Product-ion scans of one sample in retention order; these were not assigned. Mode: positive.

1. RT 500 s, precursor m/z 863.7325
155.0669 / 23
226.9505 / 36
240.8714 / 24
243.1435 / 22
263.1293 / 33
286.0811 / 29
299.1078 / 28
309.1382 / 27
367.1306 / 25
395.1650 / 47
407.1412 / 43
462.2828 / 22
471.1858 / 40
550.2073 / 24
552.8336 / 24
567.2414 / 46
596.2630 / 25
654.2692 / 26
725.2969 / 27
763.2891 / 34
811.3231 / 33
827.3448 / 31
827.8551 / 34
860.3550 / 44
860.8580 / 100
861.3526 / 60
861.5632 / 23
862.1102 / 27

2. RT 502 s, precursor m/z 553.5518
135.1191 / 50
145.0924 / 39
159.0110 / 49
172.0499 / 46
188.0967 / 56
202.0635 / 46
202.8161 / 37
231.0617 / 65
264.2638 / 45
269.1382 / 47
312.2547 / 100
319.1155 / 38
321.2198 / 41
328.1606 / 61
338.1711 / 38
346.2137 / 42
384.9896 / 39
385.1302 / 38
402.2486 / 41
431.2740 / 50
441.1924 / 43
481.2300 / 39
515.0131 / 41
520.5325 / 40
533.8550 / 43
538.5274 / 38
550.9691 / 39
551.3546 / 39

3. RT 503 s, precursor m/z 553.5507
110.9529 / 41
114.0916 / 52
198.0804 / 46
201.0516 / 43
203.1109 / 42
262.9230 / 41
264.2704 / 41
265.9614 / 41
303.1155 / 49
311.2763 / 44
312.2551 / 68
327.1605 / 78
334.1832 / 44
335.2280 / 44
337.2129 / 42
395.3224 / 43
409.2668 / 48
412.2363 / 45
419.8858 / 47
428.2245 / 41
445.7986 / 55
459.8606 / 44
484.1939 / 53
516.4996 / 47
536.4986 / 57
551.3611 / 100
551.4101 / 54
551.5082 / 49

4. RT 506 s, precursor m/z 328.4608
111.1186 / 51
133.0959 / 65
143.0241 / 49
144.0206 / 44
152.1070 / 68
160.1321 / 60
163.1121 / 48
175.0751 / 52
255.2014 / 46
267.2644 / 56
268.1631 / 49
276.1761 / 46
282.2809 / 49
286.1757 / 60
286.3088 / 51
287.3180 / 46
289.1558 / 53
291.3152 / 72
295.3161 / 48
296.2161 / 67
303.0359 / 68
303.1641 / 77
303.6875 / 68
308.6770 / 56
310.3076 / 43
311.2929 / 100
325.2337 / 49
326.8470 / 62

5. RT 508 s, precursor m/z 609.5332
130.0734 / 36
163.0812 / 42
306.9096 / 37
393.2510 / 34
458.2564 / 33
485.2281 / 53
487.2142 / 45
499.2076 / 47
503.2418 / 63
521.2563 / 38
532.2345 / 69
548.2432 / 33
549.2458 / 40
550.2607 / 73
559.2342 / 44
560.2365 / 60
569.3764 / 95
570.3720 / 62
574.4557 / 36
577.2397 / 43
591.2605 / 53
592.2631 / 63
606.3880 / 68
606.8853 / 100
607.2439 / 38
607.3876 / 92
607.4233 / 54
607.4810 / 55

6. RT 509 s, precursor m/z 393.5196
109.1038 / 67
111.1392 / 39
117.0691 / 54
129.0767 / 57
142.0734 / 72
147.0809 / 42
148.1181 / 44
149.0228 / 39
155.0831 / 48
157.0991 / 91
157.1192 / 44
158.1022 / 38
159.1125 / 100
169.0997 / 76
183.1162 / 45
187.0360 / 51
221.2243 / 65
250.1682 / 53
251.0502 / 84
252.0492 / 88
283.2404 / 46
295.1545 / 46
310.8684 / 40
319.1572 / 51
341.1956 / 68
355.2682 / 43
371.7514 / 43
377.3083 / 51

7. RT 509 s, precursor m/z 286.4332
145.0896 / 36
155.9268 / 37
166.9974 / 37
173.1264 / 44
220.9283 / 22
220.9551 / 37
267.9212 / 32
269.1897 / 36
284.2921 / 100

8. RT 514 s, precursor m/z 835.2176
173.0605 / 59
198.1270 / 44
226.9569 / 65
259.1218 / 48
288.9211 / 45
299.1097 / 62
313.2742 / 67
343.1346 / 51
362.9560 / 57
391.2481 / 51
424.8894 / 62
443.2750 / 46
444.7635 / 59
471.1752 / 43
497.3065 / 54
524.3867 / 47
558.4506 / 54
561.2662 / 46
589.7529 / 44
627.3632 / 65
628.3698 / 93
632.7537 / 59
653.2999 / 44
667.2866 / 43
819.4766 / 53
832.5775 / 49
833.4729 / 78
833.5593 / 100

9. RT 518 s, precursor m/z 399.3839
124.9903 / 38
156.1353 / 50
232.8564 / 42
243.0776 / 66
258.1363 / 41
265.9538 / 33
294.6961 / 34
295.1472 / 33
295.1944 / 34
303.8838 / 36
309.7112 / 36
313.2794 / 34
338.0144 / 39
344.6625 / 39
349.1879 / 35
357.2080 / 100
359.2205 / 36
365.1431 / 34
370.1144 / 33
377.8026 / 46
379.2893 / 38
379.3435 / 37
382.7189 / 36
384.2464 / 36
395.2970 / 47
397.2997 / 50
397.3905 / 36
397.7577 / 45

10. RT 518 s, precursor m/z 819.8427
143.0806 / 23
173.1183 / 25
185.0436 / 28
201.0762 / 29
211.1310 / 26
239.0428 / 31
253.1572 / 24
315.1062 / 37
345.1698 / 41
345.2095 / 23
346.1677 / 37
363.2088 / 23
388.9923 / 24
399.2148 / 30
400.2206 / 25
408.7581 / 24
414.1991 / 31
497.3112 / 100
498.3105 / 46
514.8842 / 24
582.2198 / 27
627.3641 / 29
689.5704 / 29
736.4194 / 23
757.4352 / 23
773.4623 / 24
817.4697 / 30
817.5894 / 31

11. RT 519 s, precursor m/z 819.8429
158.9602 / 27
159.0832 / 23
193.1315 / 22
239.2343 / 58
240.2504 / 22
294.0783 / 25
299.1950 / 26
303.1948 / 26
321.1828 / 41
329.1665 / 25
345.1682 / 47
347.1756 / 24
375.2907 / 26
399.2125 / 57
400.2121 / 42
400.2699 / 25
411.3613 / 23
441.7309 / 25
489.2405 / 24
497.3091 / 100
498.3109 / 39
540.2903 / 25
563.2491 / 26
590.1644 / 23
659.3427 / 42
777.5009 / 28
783.5827 / 26
816.6034 / 29

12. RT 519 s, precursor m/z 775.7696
156.1387 / 3
157.1016 / 2
161.0923 / 3
161.1251 / 2
163.1038 / 2
243.0792 / 5
273.2562 / 2
300.1458 / 4
304.3593 / 2
313.2704 / 4
331.2927 / 2
397.2857 / 3
399.2102 / 100
400.2125 / 24
401.2114 / 15
402.2002 / 4
435.3139 / 2
497.3029 / 4
498.3188 / 3
541.3269 / 3
567.7438 / 3
599.4212 / 2
609.3298 / 3
653.3718 / 3
700.4717 / 3
737.4651 / 3
773.4234 / 3
773.5021 / 8

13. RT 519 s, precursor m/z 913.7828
125.0905 / 25
179.1046 / 25
191.1759 / 25
313.2725 / 25
454.2350 / 31
457.6809 / 27
467.3652 / 30
469.1479 / 30
515.0515 / 27
536.6288 / 25
550.1918 / 25
578.5958 / 30
634.7532 / 33
653.2926 / 34
685.5896 / 29
690.3028 / 26
718.7854 / 25
732.3298 / 26
769.8132 / 31
769.9954 / 33
825.6296 / 26
890.4988 / 30
898.5809 / 26
909.6476 / 55
910.6481 / 100
911.5472 / 26
911.6155 / 38
911.6553 / 29

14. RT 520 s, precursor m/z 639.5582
151.0747 / 51
169.0811 / 43
187.0600 / 48
226.9487 / 65
313.2685 / 55
347.2307 / 43
393.3525 / 49
410.6950 / 46
422.2396 / 44
449.0540 / 44
451.2117 / 78
453.2171 / 47
466.2324 / 84
493.2567 / 54
503.2399 / 50
521.2444 / 100
523.2730 / 65
526.2493 / 55
537.2512 / 95
538.2550 / 82
539.2671 / 83
565.2440 / 86
566.2531 / 63
596.2944 / 46
621.4025 / 58
636.4485 / 53
637.3044 / 65
637.9246 / 76

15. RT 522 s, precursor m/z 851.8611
119.0839 / 30
123.0776 / 27
148.0256 / 28
155.0751 / 29
185.0385 / 36
205.1225 / 27
225.0401 / 27
293.0503 / 26
324.2133 / 26
430.9109 / 28
430.9439 / 30
485.2556 / 27
517.2695 / 61
577.3412 / 33
643.4089 / 60
684.4111 / 26
722.9724 / 28
723.4246 / 62
724.4107 / 50
757.5215 / 29
781.4738 / 45
786.4874 / 27
805.4481 / 100
806.4597 / 49
834.5368 / 31
849.4783 / 47
849.5229 / 59
849.5785 / 28

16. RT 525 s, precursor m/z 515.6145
192.0709 / 57
226.9533 / 62
243.2289 / 40
263.1186 / 44
266.1095 / 54
299.2533 / 100
308.1792 / 46
309.1091 / 49
310.7450 / 51
313.2757 / 43
343.2305 / 44
365.2304 / 53
403.1930 / 67
419.1544 / 46
439.1497 / 43
440.0592 / 51
447.3734 / 46
453.3106 / 59
476.3380 / 43
483.3330 / 47
490.7950 / 49
498.3622 / 43
500.3097 / 44
513.4315 / 48
513.5078 / 47

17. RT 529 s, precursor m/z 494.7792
85.0280 / 43
109.0988 / 39
135.0489 / 37
147.1143 / 34
173.0081 / 46
201.1662 / 38
211.0180 / 34
220.9304 / 35
226.9472 / 100
243.3038 / 37
245.0918 / 57
253.1569 / 40
270.3082 / 64
337.1891 / 42
352.3515 / 49
353.7015 / 52
356.9081 / 35
362.9249 / 35
381.2794 / 38
415.7268 / 36
416.3559 / 35
437.2957 / 40
444.2850 / 43
455.3475 / 46
463.2652 / 42
475.8210 / 38
492.9703 / 41
493.2419 / 50

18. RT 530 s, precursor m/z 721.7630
123.1218 / 33
137.1288 / 30
166.9532 / 34
183.0645 / 38
205.1226 / 36
226.9487 / 36
234.1423 / 40
283.1893 / 30
285.2404 / 49
299.1979 / 33
313.2690 / 57
322.1030 / 41
325.2462 / 37
327.9756 / 33
381.2872 / 41
427.2427 / 36
447.3099 / 30
465.3147 / 33
469.2779 / 87
497.3042 / 100
524.4911 / 31
536.4803 / 36
617.1982 / 35
690.0660 / 41
695.3346 / 33
718.4301 / 33
719.4434 / 79
719.6017 / 33

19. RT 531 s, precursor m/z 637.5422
95.0465 / 15
109.0615 / 13
131.0849 / 13
133.0974 / 12
141.0881 / 13
235.1391 / 13
313.2704 / 15
439.4081 / 16
465.2033 / 15
490.2263 / 14
491.2477 / 27
492.2417 / 29
501.2118 / 16
501.3248 / 17
502.2365 / 21
505.2672 / 16
510.0773 / 15
522.8293 / 17
528.2211 / 14
550.2551 / 100
551.2613 / 37
552.3168 / 15
553.2805 / 16
563.2233 / 21
615.3214 / 14
616.4374 / 13
617.4951 / 13
635.4172 / 23

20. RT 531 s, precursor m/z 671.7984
127.1081 / 39
145.1036 / 44
152.0301 / 44
181.0777 / 42
195.0607 / 49
226.9485 / 37
267.1621 / 45
290.2719 / 55
337.1600 / 43
360.1523 / 40
363.2745 / 40
380.2856 / 48
391.2873 / 41
400.1938 / 59
413.1101 / 46
430.9443 / 47
454.2641 / 49
462.1953 / 58
466.1523 / 43
483.2812 / 58
511.3365 / 40
534.8687 / 38
574.3907 / 40
600.2410 / 43
602.5134 / 43
607.3560 / 49
628.4313 / 47
669.4346 / 100

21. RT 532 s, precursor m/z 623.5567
449.2359 / 19
452.2188 / 19
476.2216 / 25
477.2288 / 27
485.2299 / 32
486.2108 / 26
487.2082 / 21
491.2450 / 21
494.2624 / 28
500.2195 / 17
503.2422 / 24
504.2446 / 27
506.2228 / 23
515.2383 / 50
521.2061 / 18
526.2601 / 28
531.2408 / 60
532.2383 / 49
533.2504 / 25
549.2482 / 23
550.2541 / 42
551.2632 / 100
552.2596 / 31
559.2351 / 72
560.2330 / 33
605.2783 / 77
606.2890 / 25
621.5288 / 19

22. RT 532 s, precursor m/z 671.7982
109.1052 / 49
135.1092 / 53
141.0362 / 48
156.0409 / 62
210.0712 / 48
221.1382 / 57
225.1569 / 56
231.1016 / 54
265.1918 / 48
272.1519 / 63
299.1192 / 53
333.0841 / 51
361.1351 / 53
395.2021 / 79
399.1876 / 56
399.2433 / 56
399.8877 / 60
447.2263 / 52
467.1113 / 53
490.2576 / 55
504.0646 / 62
525.3170 / 49
637.3826 / 51
647.5455 / 56
655.5846 / 64
668.6372 / 48
669.4195 / 100
669.4879 / 79

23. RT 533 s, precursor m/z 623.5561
211.1224 / 25
474.2408 / 33
475.2368 / 59
485.2317 / 49
486.1956 / 40
494.7709 / 27
503.2493 / 51
515.2506 / 53
521.2141 / 31
522.2220 / 32
531.2386 / 47
532.2413 / 55
532.6443 / 27
533.2538 / 31
549.2484 / 58
550.2513 / 65
551.2587 / 43
559.2356 / 92
560.2466 / 33
604.3005 / 26
605.2750 / 55
606.2836 / 29
608.5686 / 26
620.4741 / 35
621.2324 / 100
621.4706 / 41
621.5250 / 31
623.5559 / 44

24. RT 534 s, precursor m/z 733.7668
62.0298 / 24
131.0441 / 23
137.1337 / 33
149.0857 / 26
171.1342 / 29
172.1066 / 27
184.0708 / 28
233.1086 / 27
259.1337 / 24
260.1256 / 26
277.1977 / 26
313.2748 / 49
353.2304 / 30
409.2251 / 25
430.3254 / 25
474.3731 / 25
475.3184 / 27
477.2046 / 75
479.2076 / 27
497.3091 / 100
498.3081 / 45
498.3848 / 24
501.3254 / 25
593.1895 / 25
658.8101 / 24
724.4835 / 27
730.4541 / 24
730.5239 / 46

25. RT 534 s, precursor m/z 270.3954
119.0364 / 85
140.1044 / 79
156.0956 / 91
174.8954 / 66
252.2052 / 100

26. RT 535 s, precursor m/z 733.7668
119.0472 / 28
124.0931 / 30
151.1066 / 26
158.9701 / 30
174.0856 / 26
184.0718 / 48
209.1320 / 26
239.2365 / 27
246.1554 / 26
263.1187 / 28
287.1412 / 26
293.2495 / 27
300.1800 / 27
313.2763 / 26
314.2768 / 28
341.1582 / 27
421.2551 / 31
470.3723 / 26
477.2189 / 63
497.3031 / 100
498.3073 / 41
509.2869 / 26
698.3187 / 29
714.4807 / 30
719.4864 / 38
729.4995 / 34
731.3705 / 36
731.4223 / 32

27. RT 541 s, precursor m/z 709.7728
185.0841 / 34
189.1643 / 37
195.1053 / 36
237.0992 / 39
276.1781 / 35
313.2722 / 47
382.1040 / 34
406.2154 / 41
426.2607 / 35
453.2132 / 46
478.3249 / 44
543.2874 / 44
592.4479 / 36
618.3364 / 41
627.3198 / 35
663.0557 / 46
667.4106 / 100
668.4199 / 42
706.1874 / 44
706.4341 / 44
706.4801 / 51
706.5014 / 59
707.2601 / 35
707.4448 / 86
707.4995 / 96
707.5899 / 36
707.9959 / 38
708.1729 / 40

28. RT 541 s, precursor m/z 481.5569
159.1132 / 47
169.0269 / 58
176.1580 / 45
228.1616 / 47
237.1544 / 42
256.2534 / 48
258.8689 / 57
271.2663 / 50
276.1186 / 44
277.1280 / 62
279.9674 / 41
282.3196 / 42
345.8974 / 52
376.7087 / 47
378.2900 / 47
384.2580 / 48
387.2086 / 53
420.2796 / 45
426.2853 / 47
429.2691 / 100
477.8332 / 42
479.3468 / 45
479.8231 / 45

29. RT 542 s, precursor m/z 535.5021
95.0816 / 17
153.1783 / 16
293.2328 / 15
364.9496 / 15
390.1867 / 16
391.2054 / 15
416.3406 / 14
433.2293 / 21
434.2431 / 25
435.2513 / 87
436.2589 / 55
437.2586 / 14
447.2170 / 52
448.2257 / 34
449.2827 / 21
461.2273 / 22
461.2598 / 18
462.2302 / 19
463.2931 / 15
493.3029 / 16
496.8493 / 15
506.2288 / 25
507.2726 / 100
508.2781 / 26
509.3416 / 15
532.3895 / 18
532.4387 / 19
533.2530 / 43

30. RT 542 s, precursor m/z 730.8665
95.0933 / 56
159.0732 / 45
172.1119 / 100
173.1525 / 47
177.0468 / 50
194.9305 / 45
207.1343 / 53
208.0718 / 58
253.1891 / 45
290.2216 / 49
296.2527 / 45
355.2005 / 48
371.2335 / 61
476.3257 / 46
497.3139 / 47
507.3272 / 53
509.0183 / 50
585.3840 / 59
665.5696 / 51
691.5687 / 46
696.8482 / 45
715.9664 / 52
726.5153 / 73
727.4653 / 80
727.5134 / 79
727.6689 / 45
728.4714 / 59
728.9578 / 49

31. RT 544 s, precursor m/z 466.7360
121.0993 / 78
241.1986 / 89
246.1029 / 67
328.1785 / 87
371.2190 / 56
423.8494 / 71
424.2509 / 100
426.2780 / 65
427.3181 / 78
429.7402 / 100
464.4024 / 87

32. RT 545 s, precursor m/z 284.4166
96.0896 / 85
102.0868 / 75
103.0965 / 94
134.9733 / 81
135.1143 / 75
149.1275 / 81
157.1245 / 77
159.1389 / 100
163.1475 / 94
177.1664 / 71
218.9164 / 83
223.2092 / 85
241.1124 / 73
243.1312 / 79
247.2409 / 85
252.1997 / 81
256.1111 / 98
266.9292 / 69
268.2931 / 96

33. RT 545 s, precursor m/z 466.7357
149.0206 / 62
149.1324 / 68
153.0855 / 68
171.1270 / 75
215.2574 / 51
237.1216 / 79
242.2911 / 69
251.1178 / 56
277.2085 / 66
283.1304 / 71
294.1850 / 68
303.1257 / 56
311.1322 / 54
326.2317 / 62
339.2217 / 100
371.2612 / 72
378.1792 / 79
381.2307 / 75
395.1955 / 68
401.2750 / 60
407.1960 / 63
427.1913 / 75
447.2069 / 69
464.2273 / 54
464.3131 / 59
464.3587 / 56

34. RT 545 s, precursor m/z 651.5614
95.0877 / 10
199.1431 / 9
204.1330 / 8
223.1370 / 9
273.2143 / 8
274.1458 / 9
287.1895 / 9
302.1910 / 9
373.1615 / 8
446.8955 / 10
491.2500 / 16
492.2447 / 12
501.2279 / 10
510.8843 / 9
515.2338 / 9
517.2411 / 10
535.2325 / 14
545.2198 / 9
550.2559 / 100
551.2635 / 29
552.2702 / 18
562.0466 / 9
580.2980 / 8
595.3840 / 9
613.4153 / 16
619.4507 / 12
636.4557 / 8
648.4816 / 11

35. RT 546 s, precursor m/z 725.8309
189.1279 / 27
191.0965 / 27
193.1928 / 28
195.0714 / 31
211.2096 / 47
253.1579 / 26
285.2438 / 32
313.2690 / 44
316.2704 / 28
344.1686 / 33
385.1841 / 30
410.3820 / 31
411.2451 / 40
442.3594 / 32
461.2648 / 27
469.2769 / 69
470.2744 / 54
497.3039 / 100
498.3236 / 32
541.4114 / 27
560.7825 / 28
563.4575 / 40
659.5399 / 44
688.4387 / 28
693.3919 / 28
723.4280 / 41
723.5044 / 29
723.5502 / 29

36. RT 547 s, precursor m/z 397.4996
105.0635 / 47
137.1340 / 47
145.1041 / 56
149.1395 / 51
161.1355 / 49
213.1604 / 52
222.2290 / 52
229.1944 / 43
234.2285 / 55
237.0539 / 43
253.1452 / 65
256.2096 / 43
263.1452 / 44
317.1841 / 46
319.0402 / 45
326.7096 / 49
327.2430 / 63
329.1130 / 48
336.1717 / 43
359.7684 / 56
376.2503 / 43
380.3373 / 57
381.3508 / 46
383.2417 / 51
395.1763 / 55
395.2426 / 64
395.3679 / 100
395.7333 / 43

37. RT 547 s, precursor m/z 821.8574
124.1245 / 37
129.0565 / 35
160.0084 / 39
173.1038 / 39
185.0413 / 32
195.1170 / 32
203.1729 / 33
269.9479 / 32
313.2776 / 40
315.0966 / 36
320.1501 / 32
338.2765 / 37
345.1660 / 33
384.2006 / 33
397.3302 / 45
495.2944 / 32
497.3134 / 100
511.3202 / 32
569.3308 / 38
674.8069 / 35
697.4028 / 39
713.9138 / 39
751.5497 / 49
752.5398 / 47
780.5015 / 32
817.6664 / 34
818.4314 / 32
819.4941 / 67

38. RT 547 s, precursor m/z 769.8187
105.0676 / 50
163.1092 / 56
169.1749 / 74
175.1116 / 53
184.0816 / 89
203.1077 / 60
218.9191 / 50
226.9534 / 65
272.2216 / 69
314.2812 / 57
395.2545 / 50
396.3748 / 52
399.2443 / 53
475.3237 / 50
497.3080 / 85
575.5187 / 66
595.1406 / 57
604.4535 / 50
611.4714 / 55
612.0503 / 57
699.9992 / 50
710.4249 / 52
725.4191 / 66
725.4899 / 100
754.0237 / 57
766.6324 / 53
767.4899 / 95
767.5341 / 88

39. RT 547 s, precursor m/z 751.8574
113.1327 / 10
114.1403 / 13
133.1071 / 10
145.0442 / 11
223.0663 / 10
227.1085 / 10
243.0813 / 10
265.2540 / 10
285.2670 / 12
311.2477 / 14
362.9254 / 10
424.1979 / 10
469.2997 / 16
495.2868 / 13
497.3075 / 18
498.3129 / 10
605.3638 / 12
708.1938 / 10
709.3812 / 100
710.3772 / 48
711.3823 / 41
712.3864 / 30
713.3943 / 14
737.5261 / 11
748.5750 / 10
749.4500 / 19
749.4791 / 17
749.5192 / 27

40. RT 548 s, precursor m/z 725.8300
104.1051 / 18
131.0831 / 18
145.0466 / 18
158.0937 / 17
166.1757 / 20
173.1236 / 20
184.0708 / 19
185.0425 / 17
193.1596 / 21
193.1910 / 18
341.2437 / 17
421.2358 / 18
441.1507 / 19
469.2772 / 100
470.3909 / 21
492.7998 / 19
497.3077 / 99
501.3844 / 18
549.5004 / 20
634.3384 / 28
645.5485 / 18
646.1857 / 19
671.7915 / 18
685.4362 / 23
687.4940 / 21
722.4526 / 19
722.4941 / 34
723.4858 / 18

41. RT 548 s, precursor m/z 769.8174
124.1223 / 59
149.1346 / 70
162.0842 / 50
184.0705 / 80
195.0697 / 49
226.9494 / 100
252.1426 / 56
257.1883 / 57
261.2538 / 53
298.1846 / 62
313.2676 / 59
331.1956 / 53
348.2932 / 49
369.2392 / 54
397.3216 / 68
419.2982 / 49
422.2616 / 49
459.7958 / 62
494.5684 / 72
498.9046 / 76
501.4691 / 50
502.4097 / 52
601.0484 / 50
694.4297 / 53
725.4815 / 62
726.4896 / 61
766.5312 / 62
767.5085 / 74

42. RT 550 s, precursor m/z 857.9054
158.9808 / 49
221.1331 / 51
254.2897 / 52
259.0797 / 70
299.1444 / 47
315.1501 / 48
353.1793 / 55
353.2204 / 47
362.9273 / 47
382.1056 / 57
430.9174 / 51
443.1890 / 52
456.2703 / 59
466.2361 / 51
475.2940 / 57
525.3555 / 49
543.3028 / 63
583.8605 / 55
624.3306 / 48
635.3621 / 55
725.5284 / 75
726.5281 / 49
727.4939 / 57
788.5706 / 100
789.5568 / 48
836.0253 / 55
854.5095 / 80
855.6221 / 82

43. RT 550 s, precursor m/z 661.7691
125.0954 / 59
142.8123 / 59
149.0984 / 100
149.1349 / 68
201.1249 / 63
244.0692 / 56
249.1690 / 54
252.1461 / 49
253.1012 / 71
255.1440 / 50
267.1634 / 49
289.1387 / 51
313.2664 / 55
319.2468 / 59
340.1717 / 76
349.1781 / 67
379.1629 / 65
430.9298 / 54
446.3784 / 57
446.7106 / 60
545.4106 / 52
551.3331 / 50
565.3491 / 50
573.9595 / 56
644.4780 / 74
650.9857 / 52
658.4946 / 59
659.4346 / 84

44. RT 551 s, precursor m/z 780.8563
136.0807 / 36
289.1761 / 38
311.1852 / 36
313.2717 / 58
325.2356 / 54
335.8514 / 39
423.3454 / 41
439.2103 / 37
460.1979 / 38
469.2780 / 38
476.3534 / 39
523.2645 / 39
529.3405 / 36
559.1168 / 41
600.4449 / 36
601.4460 / 43
604.4581 / 58
619.4515 / 43
620.4571 / 60
622.3489 / 40
760.3111 / 40
761.0081 / 47
765.0370 / 41
768.5250 / 37
777.4663 / 41
777.5436 / 100
778.4686 / 42
778.5646 / 37

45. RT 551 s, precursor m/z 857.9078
123.1248 / 68
158.9634 / 86
197.0149 / 64
259.1712 / 74
271.1398 / 69
272.1499 / 60
295.1520 / 74
319.1724 / 61
371.2233 / 58
382.2264 / 60
387.1926 / 60
426.2545 / 71
455.2808 / 100
457.3053 / 60
481.3129 / 82
497.3524 / 71
543.3016 / 78
561.2502 / 72
564.3186 / 62
568.3152 / 62
654.7944 / 61
660.5352 / 64
725.5099 / 60
758.6057 / 62
787.5842 / 69
788.5713 / 71
853.4792 / 92
854.5256 / 96

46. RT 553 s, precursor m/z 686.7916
97.0674 / 34
119.0781 / 31
185.1147 / 44
191.1848 / 31
201.1617 / 36
209.0927 / 39
210.1500 / 30
227.1748 / 34
236.1496 / 31
252.0925 / 34
254.0995 / 41
265.1800 / 36
308.2238 / 96
308.2715 / 34
328.9042 / 32
332.2890 / 69
381.2958 / 100
408.9811 / 34
410.7295 / 41
581.2863 / 31
588.7125 / 33
618.4579 / 36
641.5315 / 34
668.4904 / 71
674.6323 / 33
683.4221 / 71
683.5010 / 41
684.4344 / 67

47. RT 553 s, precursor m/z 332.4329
159.0060 / 100
163.0333 / 88
191.9477 / 84
233.7875 / 95
235.1190 / 73
307.0778 / 66
308.8972 / 68
315.2137 / 82
318.2664 / 82
330.3312 / 68

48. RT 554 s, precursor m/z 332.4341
81.9720 / 100
98.9765 / 81
121.0974 / 65
135.0521 / 81
159.1240 / 68
171.1116 / 56
229.1347 / 51
266.1791 / 93
287.0787 / 54
317.1635 / 59

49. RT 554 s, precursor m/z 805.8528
119.0826 / 16
158.9646 / 15
184.0740 / 17
195.0257 / 13
233.0762 / 14
243.0788 / 18
287.1899 / 17
313.2694 / 22
317.2415 / 14
331.1851 / 51
332.1879 / 16
347.1883 / 20
347.2254 / 15
377.1125 / 13
457.3212 / 15
475.3249 / 30
497.3073 / 100
498.3178 / 31
501.3277 / 16
549.2681 / 43
551.2649 / 24
586.4700 / 13
598.4525 / 17
602.5045 / 13
622.4235 / 16
624.4407 / 14
756.4426 / 13
803.4991 / 45

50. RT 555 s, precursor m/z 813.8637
133.1020 / 66
155.0737 / 90
158.9659 / 76
166.1325 / 78
172.1309 / 59
177.1269 / 62
183.0603 / 61
191.1410 / 61
275.0399 / 87
316.0624 / 68
323.1772 / 78
345.1669 / 68
399.1856 / 62
458.3431 / 78
505.3865 / 61
522.3866 / 68
523.3057 / 65
540.8712 / 66
551.3851 / 69
563.2935 / 76
585.4489 / 100
587.4583 / 62
613.9092 / 78
749.4863 / 63
751.5380 / 93
796.4556 / 61
810.6134 / 65
811.5001 / 87

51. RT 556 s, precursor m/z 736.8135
109.0247 / 75
147.1152 / 68
167.0467 / 69
200.1048 / 75
226.9500 / 82
231.9686 / 75
262.1396 / 69
267.1701 / 73
277.1359 / 72
292.1887 / 72
306.1406 / 71
313.2660 / 68
346.2618 / 90
362.9314 / 69
382.8296 / 68
466.8811 / 100
483.3888 / 76
485.3200 / 69
486.3221 / 69
501.4062 / 76
579.8337 / 96
673.5527 / 72
680.4387 / 78
712.6609 / 73
713.0063 / 69
723.4211 / 71
733.5333 / 82
733.9491 / 81

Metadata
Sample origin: Cyanobacteria
MS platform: maXis
Preparation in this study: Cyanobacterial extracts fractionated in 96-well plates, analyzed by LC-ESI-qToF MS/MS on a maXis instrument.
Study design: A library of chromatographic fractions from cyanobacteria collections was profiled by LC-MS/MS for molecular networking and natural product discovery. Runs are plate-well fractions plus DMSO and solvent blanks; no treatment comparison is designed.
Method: LC-ESI-qToF MS/MS, maXis
Study: Cyanobacteria
Accession: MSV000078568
